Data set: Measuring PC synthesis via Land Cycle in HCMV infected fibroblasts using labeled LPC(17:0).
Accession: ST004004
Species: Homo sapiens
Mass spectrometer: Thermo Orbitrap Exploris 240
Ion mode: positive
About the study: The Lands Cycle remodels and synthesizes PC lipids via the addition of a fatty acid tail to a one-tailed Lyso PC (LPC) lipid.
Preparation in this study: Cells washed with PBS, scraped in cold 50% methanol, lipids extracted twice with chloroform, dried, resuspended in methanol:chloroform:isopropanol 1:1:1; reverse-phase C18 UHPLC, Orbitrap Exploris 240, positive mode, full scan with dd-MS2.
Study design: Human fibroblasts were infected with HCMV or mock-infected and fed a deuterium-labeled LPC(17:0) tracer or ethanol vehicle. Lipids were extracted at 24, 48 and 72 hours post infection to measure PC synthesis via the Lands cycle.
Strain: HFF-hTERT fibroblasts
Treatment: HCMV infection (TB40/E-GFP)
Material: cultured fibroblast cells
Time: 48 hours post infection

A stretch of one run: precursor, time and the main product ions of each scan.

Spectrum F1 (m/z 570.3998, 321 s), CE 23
66.989 361
87.011 292
89.060 337
118.000 307
293.101 603
311.113 999

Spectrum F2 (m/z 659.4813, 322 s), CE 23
166.048 422
171.041 393
177.112 999
545.047 388
584.220 473

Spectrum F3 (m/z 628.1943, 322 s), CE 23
133.086 566
164.838 548
177.853 523
202.066 999
208.865 563
392.376 542
463.533 522
495.842 511
561.431 524

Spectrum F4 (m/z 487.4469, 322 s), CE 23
83.892 415
116.059 425
130.050 414
133.027 468
226.904 462
317.720 499
445.270 999
469.185 809

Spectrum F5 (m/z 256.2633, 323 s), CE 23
256.263 999

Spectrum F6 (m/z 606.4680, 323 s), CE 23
133.086 441
140.174 407
156.119 414
161.211 379
173.154 437
184.073 999
202.089 683
221.139 435
228.965 692
460.102 436
472.196 458
484.428 450
503.282 452
606.463 680

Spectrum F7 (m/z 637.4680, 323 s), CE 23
133.086 521
177.112 301
184.073 999
199.125 204
221.138 217
228.963 256
393.086 139
534.063 140

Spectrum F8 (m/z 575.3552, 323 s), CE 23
174.940 549
178.921 482
202.089 999
280.743 469
344.798 539
355.070 784
505.765 587

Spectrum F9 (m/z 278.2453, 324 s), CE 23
228.960 118
228.973 105
278.245 999

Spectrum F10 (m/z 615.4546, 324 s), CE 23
133.086 999
163.090 205
171.189 191
177.112 296
221.138 376
228.962 243
261.891 238
328.247 235
513.706 233
565.837 210

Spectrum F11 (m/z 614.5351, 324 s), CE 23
89.060 636
133.086 999
184.074 786
189.800 496
537.790 511

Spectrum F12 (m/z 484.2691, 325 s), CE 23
57.941 103
122.976 91
162.084 87
270.304 86
471.188 95
484.274 999

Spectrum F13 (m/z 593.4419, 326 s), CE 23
133.085 943
177.112 999
221.139 817
221.940 618
230.753 562
294.862 620

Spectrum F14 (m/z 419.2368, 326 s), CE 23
52.967 456
53.930 470
68.054 524
111.059 496
176.019 477
287.070 447
363.172 999
412.047 460

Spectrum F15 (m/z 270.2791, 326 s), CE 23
68.999 9
72.097 9
95.864 11
101.877 10
156.174 10
172.151 9
270.279 999

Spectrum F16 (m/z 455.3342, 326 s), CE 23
107.847 6
455.334 999

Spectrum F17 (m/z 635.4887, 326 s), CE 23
136.155 263
173.154 726
175.132 351
184.074 999
190.086 643
228.967 448
294.132 608
294.185 401
295.139 762
296.147 503
332.284 340
492.498 273

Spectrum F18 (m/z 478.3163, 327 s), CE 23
99.901 146
106.102 162
202.078 999
203.082 209
415.832 147

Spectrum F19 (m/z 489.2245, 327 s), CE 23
73.003 18
134.143 20
202.078 90
203.083 23
216.022 19
236.905 18
262.179 19
374.314 21
377.188 35
417.976 20
418.267 19
433.250 35
489.226 999

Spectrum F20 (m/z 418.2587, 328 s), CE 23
57.056 146
161.018 133
202.078 999
274.226 167

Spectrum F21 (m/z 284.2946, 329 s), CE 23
202.078 5
284.295 999

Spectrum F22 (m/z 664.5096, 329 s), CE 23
143.983 32
147.022 32
173.154 146
184.073 999
202.078 225
231.196 46
233.175 42
234.812 31
312.365 31
468.736 30
608.398 89
628.486 38

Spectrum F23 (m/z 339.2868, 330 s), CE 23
339.154 11
339.287 999

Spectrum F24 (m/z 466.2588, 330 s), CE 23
147.878 906
244.283 916
366.266 999

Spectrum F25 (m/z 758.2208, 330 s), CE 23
149.044 81
167.056 84
184.074 151
190.903 47
212.891 35
221.085 134
225.043 63
239.096 156
281.051 329
295.104 99
299.062 999
341.020 142
355.070 416
359.028 395
359.299 41
401.289 39
415.004 74
415.037 367
429.089 554
503.108 442
594.285 38
667.397 41
731.348 39

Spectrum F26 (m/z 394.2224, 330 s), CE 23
84.067 662
126.944 591
211.047 712
228.966 999
267.073 731

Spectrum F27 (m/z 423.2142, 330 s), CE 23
92.925 23
228.971 18
423.213 999

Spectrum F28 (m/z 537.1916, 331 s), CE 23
104.107 109
157.894 50
162.908 49
245.210 52
268.092 83
269.099 999
417.748 47
433.339 50
478.295 61
497.485 50
519.182 62
537.195 225

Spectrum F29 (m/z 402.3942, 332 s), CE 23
66.034 23
127.848 19
149.925 26
346.874 20
385.699 22
402.394 999

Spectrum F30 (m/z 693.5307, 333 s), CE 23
163.187 124
173.153 931
179.131 112
184.073 999
202.089 211
231.196 301
233.175 290
267.320 114
632.622 119

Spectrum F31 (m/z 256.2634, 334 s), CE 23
256.263 999

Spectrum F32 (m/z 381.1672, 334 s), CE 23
228.969 28
381.167 999

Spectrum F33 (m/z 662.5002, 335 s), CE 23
136.062 387
184.073 264
202.066 57
228.965 42
299.721 35
402.053 29
425.966 31
438.030 30
481.885 33
552.364 29
574.074 37
595.819 33
662.499 999

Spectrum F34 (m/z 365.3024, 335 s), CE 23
365.302 999

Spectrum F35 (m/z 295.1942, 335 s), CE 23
66.964 24
175.214 24
262.707 25
277.949 26
295.194 999

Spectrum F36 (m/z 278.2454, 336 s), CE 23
80.889 133
99.087 151
202.089 301
224.995 160
240.917 165
278.246 999

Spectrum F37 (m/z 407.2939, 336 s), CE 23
407.164 13
407.294 999

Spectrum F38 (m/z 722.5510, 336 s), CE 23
173.153 999
175.133 325
184.073 347
202.089 166
221.261 88
231.196 278
233.174 234
241.171 111
433.396 98
466.252 125
624.007 92
676.487 344

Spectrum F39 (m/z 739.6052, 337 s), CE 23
177.859 400
184.073 777
202.089 610
228.969 794
235.245 375
310.217 431
490.000 383
638.083 398
665.553 999
721.587 458

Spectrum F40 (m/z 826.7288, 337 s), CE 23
102.128 999

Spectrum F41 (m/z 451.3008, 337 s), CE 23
407.293 6
451.301 999

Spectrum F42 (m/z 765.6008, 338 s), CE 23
86.016 233
178.875 303
184.074 999
202.089 427
205.931 225
381.298 369
382.686 228
444.956 253
747.595 911

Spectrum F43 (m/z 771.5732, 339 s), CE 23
94.989 51
228.967 101
277.008 45
295.103 50
362.411 45
428.279 59
467.372 51
489.144 58
555.000 55
559.048 61
771.584 999

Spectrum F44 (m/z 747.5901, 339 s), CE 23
184.074 25
202.066 12
292.234 7
747.591 999

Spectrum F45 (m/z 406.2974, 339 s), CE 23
60.040 16
126.839 15
142.051 16
202.089 29
406.298 999

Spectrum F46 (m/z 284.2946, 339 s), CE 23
284.295 999

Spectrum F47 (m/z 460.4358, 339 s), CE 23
69.899 385
88.978 410
172.173 432
208.970 427
231.227 508
447.367 392
460.429 999

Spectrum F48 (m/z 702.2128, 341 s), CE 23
110.982 160
117.091 155
118.110 151
180.790 158
184.073 999
202.089 323
204.867 149
228.959 203
228.971 184
352.945 141
355.070 503
361.746 157
429.089 320
654.852 194

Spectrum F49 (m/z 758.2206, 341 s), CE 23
112.123 49
128.125 50
144.978 53
149.045 183
178.009 50
184.073 322
221.084 296
225.043 58
239.095 159
281.051 525
295.104 100
299.062 999
299.082 73
301.139 49
341.019 176
355.070 390
359.028 376
415.036 439
429.088 785
439.182 52
503.108 667
563.072 55
703.873 69

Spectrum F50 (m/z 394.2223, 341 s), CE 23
107.879 638
110.134 590
162.994 556
202.089 999

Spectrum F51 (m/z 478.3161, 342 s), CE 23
73.949 753
105.093 832
203.081 999
203.132 747
226.785 999
